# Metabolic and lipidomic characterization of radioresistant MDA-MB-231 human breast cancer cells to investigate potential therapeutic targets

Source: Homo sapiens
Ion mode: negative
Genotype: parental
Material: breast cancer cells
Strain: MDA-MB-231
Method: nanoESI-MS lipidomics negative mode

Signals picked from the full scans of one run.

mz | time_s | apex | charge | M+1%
749.5 | 51 | 2.5e3 | - | -
838.4 | 51 | 2.5e3 | - | -
636.0 | 51 | 2.1e3 | - | -
578.4 | 51 | 5.0e3 | - | -
589.0 | 51 | 4.3e3 | - | -
550.1 | 51 | 4.1e3 | - | -
587.6 | 51 | 3.5e3 | - | -
758.4 | 51 | 3.5e3 | - | -
1042.5 | 51 | 2.1e3 | - | -
863.6 | 51 | 5.5e3 | - | -
565.8 | 51 | 5.5e3 | - | -
511.3 | 51 | 4.4e3 | - | -
567.4 | 51 | 3.6e3 | - | -
749.7 | 51 | 2.8e3 | - | -
775.5 | 51 | 2.8e3 | - | -
622.3 | 51 | 2.2e3 | - | -
1038.0 | 51 | 2.2e3 | - | -
747.2 | 51 | 2.2e3 | - | -
583.8 | 51 | 4.8e3 | - | -
611.9 | 51 | 4.4e3 | - | -
510.2 | 51 | 3.1e3 | - | -
746.5 | 51 | 2.8e3 | - | -
837.5 | 51 | 2.5e3 | - | -
832.2 | 51 | 2.4e3 | - | -
776.7 | 51 | 2.3e3 | - | -
821.6 | 51 | 2.2e3 | - | -
831.2 | 51 | 2.2e3 | - | -
507.0 | 51 | 2.1e3 | - | -
608.0 | 51 | 4.8e3 | - | -
557.5 | 51 | 3.5e3 | - | -
551.1 | 51 | 3.0e3 | - | -
766.5 | 51 | 2.5e3 | 1 | 52
774.6 | 51 | 2.4e3 | - | -
641.2 | 51 | 2.4e3 | - | -
617.8 | 51 | 2.1e3 | - | -
809.0 | 51 | 4.5e3 | - | -
612.0 | 51 | 4.4e3 | - | -
614.0 | 51 | 3.8e3 | - | -
810.6 | 51 | 3.1e3 | - | -
579.2 | 51 | 2.7e3 | - | -
750.6 | 51 | 2.5e3 | - | -
624.0 | 51 | 2.3e3 | - | -
637.1 | 51 | 2.2e3 | - | -
773.6 | 51 | 2.2e3 | - | -
742.6 | 51 | 2.1e3 | - | -
757.3 | 51 | 2.0e3 | - | -
577.6 | 52 | 3.4e3 | - | -
804.5 | 52 | 3.0e3 | - | -
814.6 | 52 | 2.3e3 | - | -
556.9 | 52 | 4.1e3 | - | -
558.7 | 52 | 4.0e3 | - | -
567.0 | 52 | 3.7e3 | - | -
1068.4 | 52 | 2.4e3 | - | -
590.0 | 52 | 5.1e3 | - | -
616.5 | 52 | 4.2e3 | - | -
718.6 | 52 | 3.9e3 | - | -
607.1 | 52 | 3.9e3 | - | -
835.2 | 52 | 3.0e3 | - | -
805.7 | 52 | 2.8e3 | - | -
1069.9 | 52 | 2.7e3 | - | -
1065.1 | 52 | 2.5e3 | - | -
593.3 | 52 | 3.6e3 | - | -
790.6 | 52 | 3.2e3 | - | -
837.5 | 52 | 2.3e3 | - | -
640.3 | 52 | 2.2e3 | - | -
605.2 | 52 | 2.1e3 | - | -
834.5 | 52 | 3.6e3 | - | -
806.6 | 52 | 3.3e3 | - | -
775.6 | 52 | 3.0e3 | - | -
819.5 | 52 | 2.9e3 | - | -
774.5 | 52 | 2.7e3 | - | -
745.8 | 52 | 2.1e3 | - | -
592.2 | 52 | 4.7e3 | - | -
580.2 | 52 | 4.2e3 | - | -
776.5 | 52 | 3.2e3 | - | -
533.2 | 52 | 3.0e3 | - | -
595.8 | 52 | 2.8e3 | - | -
859.7 | 52 | 2.3e3 | - | -
1012.6 | 52 | 2.3e3 | - | -
601.1 | 52 | 2.3e3 | - | -
873.7 | 52 | 2.2e3 | - | -
816.6 | 52 | 2.1e3 | - | -
631.6 | 52 | 2.1e3 | - | -
1039.4 | 52 | 3.0e3 | 1 | 95
1014.7 | 52 | 2.3e3 | - | -
568.2 | 52 | 5.3e3 | 1 | 42
538.1 | 52 | 5.0e3 | - | -
509.3 | 52 | 4.6e3 | - | -
807.1 | 52 | 4.0e3 | - | -
761.6 | 52 | 3.5e3 | - | -
1042.7 | 52 | 2.3e3 | 1 | 54
637.4 | 52 | 2.3e3 | - | -
778.6 | 52 | 2.1e3 | 1 | 70
1090.7 | 52 | 2.1e3 | - | -
558.6 | 53 | 5.0e3 | - | -
588.5 | 53 | 3.6e3 | - | -
642.2 | 53 | 2.4e3 | 1 | 60
649.1 | 53 | 2.2e3 | - | -
792.4 | 53 | 2.1e3 | - | -
887.6 | 53 | 5.3e3 | 1 | 70
886.6 | 53 | 5.0e3 | - | -
790.4 | 53 | 4.4e3 | 1 | 43
540.1 | 53 | 3.3e3 | - | -
569.2 | 53 | 2.8e3 | 1 | 58
810.3 | 53 | 2.8e3 | - | -
626.3 | 53 | 2.6e3 | - | -
836.3 | 53 | 2.4e3 | - | -
1037.6 | 53 | 2.1e3 | - | -
616.1 | 53 | 5.5e3 | - | -
718.6 | 53 | 4.2e3 | - | -
818.8 | 53 | 3.9e3 | - | -
784.2 | 53 | 3.5e3 | - | -
560.4 | 53 | 3.4e3 | - | -
550.3 | 53 | 3.3e3 | - | -
632.1 | 53 | 3.0e3 | - | -
832.1 | 53 | 2.5e3 | - | -
1040.4 | 53 | 2.4e3 | - | -
883.6 | 53 | 2.2e3 | - | -
986.6 | 53 | 2.2e3 | - | -
862.6 | 53 | 2.1e3 | - | -
608.0 | 53 | 4.7e3 | - | -
614.2 | 53 | 3.7e3 | - | -
832.8 | 53 | 2.4e3 | 1 | 77
575.3 | 53 | 2.3e3 | - | -
556.4 | 53 | 2.3e3 | - | -
693.7 | 53 | 2.1e3 | - | -
639.6 | 53 | 2.1e3 | - | -
1068.3 | 53 | 2.1e3 | - | -
593.2 | 53 | 3.1e3 | - | -
791.4 | 53 | 3.0e3 | - | -
579.8 | 53 | 2.7e3 | - | -
1060.4 | 53 | 2.4e3 | - | -
721.6 | 53 | 2.4e3 | - | -
820.4 | 53 | 2.1e3 | - | -
872.8 | 53 | 2.1e3 | - | -
835.6 | 53 | 4.7e3 | - | -
1038.6 | 53 | 2.9e3 | - | -
551.3 | 53 | 2.6e3 | - | -
630.3 | 53 | 2.9e3 | - | -
600.3 | 53 | 2.1e3 | - | -
807.6 | 53 | 5.1e3 | - | -
612.2 | 54 | 5.0e3 | - | -
613.0 | 54 | 3.9e3 | - | -
632.9 | 54 | 2.9e3 | - | -
606.3 | 54 | 2.9e3 | - | -
598.1 | 54 | 2.9e3 | - | -
844.5 | 54 | 2.6e3 | - | -
831.5 | 54 | 2.6e3 | - | -
863.6 | 54 | 5.5e3 | 1 | 75
539.1 | 54 | 5.2e3 | - | -
785.0 | 54 | 4.4e3 | - | -
550.1 | 54 | 4.1e3 | - | -
600.1 | 54 | 3.3e3 | - | -
833.4 | 54 | 2.8e3 | - | -
1064.2 | 54 | 2.2e3 | - | -
777.4 | 54 | 2.2e3 | - | -
538.2 | 54 | 4.1e3 | - | -
593.4 | 54 | 3.4e3 | - | -
808.8 | 54 | 3.3e3 | - | -
630.4 | 54 | 2.5e3 | - | -
549.2 | 54 | 2.5e3 | - | -
1061.8 | 54 | 2.4e3 | - | -
619.0 | 54 | 2.3e3 | - | -
511.1 | 54 | 4.7e3 | 1 | 52
576.1 | 54 | 4.2e3 | - | -
833.6 | 54 | 3.2e3 | - | -
837.6 | 54 | 2.8e3 | - | -
624.2 | 54 | 2.3e3 | - | -
633.5 | 54 | 2.2e3 | - | -
590.2 | 54 | 5.2e3 | - | -
835.8 | 54 | 4.3e3 | - | -
1063.6 | 54 | 2.4e3 | - | -
1041.7 | 54 | 2.3e3 | 1 | 93
637.0 | 54 | 2.1e3 | - | -
761.4 | 54 | 4.7e3 | - | -
784.4 | 54 | 3.2e3 | - | -
614.5 | 54 | 2.6e3 | - | -
581.2 | 54 | 2.6e3 | - | -
1041.1 | 54 | 2.2e3 | - | -
620.2 | 54 | 2.1e3 | - | -
615.9 | 54 | 4.7e3 | 1 | 62
1066.5 | 54 | 2.7e3 | - | -
716.6 | 54 | 2.5e3 | 1 | 47
624.0 | 54 | 2.4e3 | 1 | 65
846.4 | 54 | 2.3e3 | - | -
883.5 | 54 | 2.2e3 | - | -
609.6 | 54 | 4.6e3 | - | -
861.7 | 54 | 3.4e3 | - | -
1040.5 | 54 | 2.7e3 | - | -
835.0 | 54 | 2.7e3 | - | -
601.0 | 54 | 2.4e3 | - | -
622.3 | 54 | 2.4e3 | - | -
857.6 | 54 | 2.4e3 | - | -
844.4 | 54 | 2.3e3 | - | -
1013.6 | 54 | 2.2e3 | - | -
865.5 | 54 | 2.1e3 | - | -
607.1 | 55 | 3.9e3 | - | -
577.8 | 55 | 3.5e3 | - | -
819.4 | 55 | 3.3e3 | 1 | 66
552.2 | 55 | 3.3e3 | - | -
597.2 | 55 | 3.1e3 | - | -
817.8 | 55 | 2.7e3 | - | -
750.4 | 55 | 2.6e3 | 1 | 69
792.5 | 55 | 2.6e3 | - | -
812.3 | 55 | 2.2e3 | - | -
648.3 | 55 | 2.1e3 | - | -
535.7 | 55 | 5.2e3 | - | -
551.2 | 55 | 3.7e3 | - | -
746.6 | 55 | 2.3e3 | - | -
859.5 | 55 | 2.1e3 | 1 | 73
886.6 | 55 | 4.6e3 | - | -
1040.8 | 55 | 3.6e3 | - | -
1042.5 | 55 | 3.1e3 | - | -
805.4 | 55 | 2.6e3 | - | -
1038.8 | 55 | 2.4e3 | - | -
821.5 | 55 | 2.3e3 | - | -
1069.0 | 55 | 2.2e3 | - | -
774.4 | 55 | 2.2e3 | - | -
845.5 | 55 | 2.1e3 | - | -
762.2 | 55 | 3.2e3 | - | -
579.9 | 55 | 2.6e3 | - | -
832.5 | 55 | 2.3e3 | - | -
778.4 | 55 | 2.1e3 | - | -
591.9 | 55 | 3.8e3 | - | -
595.6 | 55 | 3.5e3 | - | -
613.9 | 55 | 3.0e3 | - | -
764.6 | 55 | 2.6e3 | - | -
722.6 | 55 | 2.5e3 | - | -
611.6 | 55 | 4.6e3 | - | -
581.9 | 55 | 3.5e3 | - | -
883.6 | 55 | 2.7e3 | - | -
1039.3 | 55 | 2.5e3 | - | -
626.3 | 55 | 2.3e3 | - | -
1069.5 | 55 | 2.2e3 | - | -
784.0 | 55 | 3.1e3 | - | -
833.1 | 55 | 2.6e3 | - | -
1067.5 | 55 | 2.5e3 | - | -
1087.5 | 55 | 2.3e3 | - | -
550.8 | 55 | 2.3e3 | - | -
834.7 | 55 | 2.2e3 | - | -
790.4 | 56 | 4.3e3 | - | -
567.1 | 56 | 4.3e3 | - | -
836.7 | 56 | 3.6e3 | - | -
632.3 | 56 | 3.4e3 | - | -
558.1 | 56 | 3.3e3 | - | -
862.7 | 56 | 3.0e3 | - | -
1065.8 | 56 | 2.7e3 | - | -
591.4 | 56 | 2.6e3 | - | -
509.7 | 56 | 2.4e3 | - | -
617.9 | 56 | 2.3e3 | - | -
807.2 | 56 | 5.1e3 | - | -
596.3 | 56 | 4.4e3 | - | -
596.7 | 56 | 3.2e3 | - | -
764.4 | 56 | 2.9e3 | 1 | 46
534.0 | 56 | 2.6e3 | - | -
579.1 | 56 | 2.5e3 | - | -
583.2 | 56 | 5.2e3 | - | -
534.1 | 56 | 3.2e3 | - | -
776.6 | 56 | 2.8e3 | - | -
844.5 | 56 | 2.4e3 | 1 | 82
619.1 | 56 | 2.2e3 | - | -
836.5 | 56 | 4.0e3 | - | -
618.4 | 56 | 3.2e3 | - | -
552.2 | 56 | 3.1e3 | - | -
819.7 | 56 | 2.3e3 | - | -
1039.8 | 56 | 2.3e3 | 1 | 85
509.0 | 56 | 5.3e3 | - | -
616.5 | 56 | 3.9e3 | - | -
833.6 | 56 | 2.9e3 | - | -
719.6 | 56 | 2.7e3 | - | -
792.5 | 56 | 2.6e3 | - | -
838.4 | 56 | 2.2e3 | 1 | 67
818.0 | 56 | 2.2e3 | - | -
583.7 | 56 | 4.6e3 | - | -
888.8 | 56 | 2.9e3 | - | -
533.2 | 56 | 2.9e3 | - | -
549.1 | 56 | 2.8e3 | - | -
630.2 | 56 | 2.7e3 | - | -
758.2 | 56 | 4.4e3 | - | -
558.3 | 56 | 4.1e3 | - | -
759.4 | 56 | 3.7e3 | - | -
889.8 | 56 | 2.7e3 | - | -
588.7 | 56 | 2.7e3 | - | -
599.1 | 56 | 2.5e3 | - | -
883.8 | 56 | 2.4e3 | - | -
548.2 | 56 | 2.1e3 | - | -
618.1 | 56 | 3.2e3 | - | -
619.4 | 56 | 2.1e3 | - | -
533.6 | 56 | 2.0e3 | - | -
596.2 | 57 | 5.5e3 | - | -
863.6 | 57 | 5.4e3 | - | -
578.0 | 57 | 5.3e3 | - | -
810.5 | 57 | 3.4e3 | - | -
591.1 | 57 | 3.2e3 | - | -
614.5 | 57 | 2.5e3 | - | -
722.5 | 57 | 2.3e3 | - | -
819.1 | 57 | 2.1e3 | - | -
838.5 | 57 | 2.0e3 | - | -
789.7 | 57 | 4.6e3 | - | -
835.5 | 57 | 4.6e3 | - | -
550.2 | 57 | 3.9e3 | - | -
538.7 | 57 | 3.9e3 | - | -
774.5 | 57 | 2.8e3 | - | -
512.1 | 57 | 2.7e3 | - | -
1064.3 | 57 | 2.5e3 | - | -
837.8 | 57 | 2.3e3 | - | -
635.6 | 57 | 2.1e3 | - | -
608.7 | 57 | 5.5e3 | - | -
509.2 | 57 | 5.4e3 | - | -
568.2 | 57 | 5.3e3 | - | -
538.0 | 57 | 4.9e3 | - | -
748.6 | 57 | 4.9e3 | 1 | 54
888.6 | 57 | 4.5e3 | - | -
1067.9 | 57 | 2.5e3 | 1 | 86
884.6 | 57 | 2.4e3 | - | -
913.6 | 57 | 2.1e3 | - | -
598.3 | 57 | 3.0e3 | - | -
757.6 | 57 | 2.8e3 | - | -
1040.4 | 57 | 2.8e3 | 1 | 95
835.2 | 57 | 2.6e3 | - | -
634.1 | 57 | 2.2e3 | - | -
773.6 | 57 | 2.1e3 | - | -
648.1 | 57 | 2.1e3 | - | -
861.6 | 57 | 4.8e3 | - | -
576.2 | 57 | 4.7e3 | - | -
600.0 | 57 | 4.0e3 | - | -
507.1 | 57 | 2.4e3 | - | -
716.6 | 57 | 2.2e3 | - | -
560.1 | 57 | 4.7e3 | - | -
718.7 | 57 | 4.4e3 | - | -
807.3 | 57 | 4.3e3 | - | -
834.5 | 57 | 3.4e3 | - | -
816.5 | 57 | 3.4e3 | - | -
1065.3 | 57 | 2.5e3 | - | -
834.0 | 57 | 2.4e3 | - | -
832.8 | 57 | 2.2e3 | - | -
587.5 | 57 | 4.6e3 | - | -
761.7 | 57 | 4.0e3 | - | -
888.6 | 57 | 3.5e3 | - | -
784.9 | 57 | 3.5e3 | - | -
621.1 | 57 | 2.5e3 | - | -
1014.6 | 57 | 2.2e3 | - | -
622.2 | 57 | 2.2e3 | - | -
599.1 | 57 | 2.1e3 | - | -
791.4 | 57 | 2.5e3 | - | -
812.4 | 57 | 2.4e3 | - | -
582.5 | 58 | 5.0e3 | - | -
616.1 | 58 | 4.6e3 | - | -
758.6 | 58 | 3.3e3 | - | -
577.2 | 58 | 3.0e3 | - | -
613.5 | 58 | 2.9e3 | - | -
575.5 | 58 | 2.3e3 | - | -
846.5 | 58 | 2.2e3 | - | -
631.1 | 58 | 3.1e3 | - | -
889.5 | 58 | 3.0e3 | - | -
626.3 | 58 | 2.3e3 | - | -
1039.7 | 58 | 2.3e3 | - | -
1041.5 | 58 | 2.3e3 | - | -
775.3 | 58 | 2.1e3 | - | -
613.3 | 58 | 4.0e3 | - | -
761.4 | 58 | 5.1e3 | 1 | 63
588.1 | 58 | 4.7e3 | - | -
844.6 | 58 | 2.7e3 | - | -
722.6 | 58 | 2.4e3 | - | -
596.2 | 58 | 5.5e3 | - | -
864.6 | 58 | 3.3e3 | 1 | 62
836.1 | 58 | 2.9e3 | - | -
784.3 | 58 | 2.9e3 | - | -
581.1 | 58 | 2.7e3 | - | -
1062.4 | 58 | 2.3e3 | - | -
555.2 | 58 | 2.2e3 | - | -
818.5 | 58 | 5.4e3 | - | -
548.2 | 58 | 2.2e3 | - | -
860.6 | 58 | 2.1e3 | - | -
600.5 | 58 | 2.1e3 | - | -
538.0 | 58 | 4.5e3 | - | -
508.5 | 58 | 3.3e3 | - | -
569.2 | 58 | 3.2e3 | - | -
642.1 | 58 | 2.5e3 | - | -
862.6 | 58 | 2.3e3 | - | -
831.0 | 58 | 2.2e3 | - | -
790.5 | 58 | 4.7e3 | 1 | 50
718.8 | 58 | 3.4e3 | - | -
634.5 | 58 | 2.6e3 | 1 | 56
595.4 | 59 | 5.1e3 | - | -
611.7 | 59 | 4.5e3 | - | -
557.0 | 59 | 4.0e3 | - | -
591.1 | 59 | 3.3e3 | - | -
806.3 | 59 | 2.8e3 | - | -
764.4 | 59 | 2.6e3 | - | -
630.6 | 59 | 2.5e3 | - | -
1064.1 | 59 | 2.5e3 | - | -
812.5 | 59 | 2.4e3 | 1 | 67
766.5 | 59 | 2.4e3 | - | -
816.4 | 59 | 2.2e3 | 1 | 67
886.3 | 59 | 4.2e3 | - | -
552.0 | 59 | 3.7e3 | - | -
819.4 | 59 | 3.1e3 | - | -
593.3 | 59 | 3.0e3 | - | -
835.6 | 59 | 5.6e3 | - | -
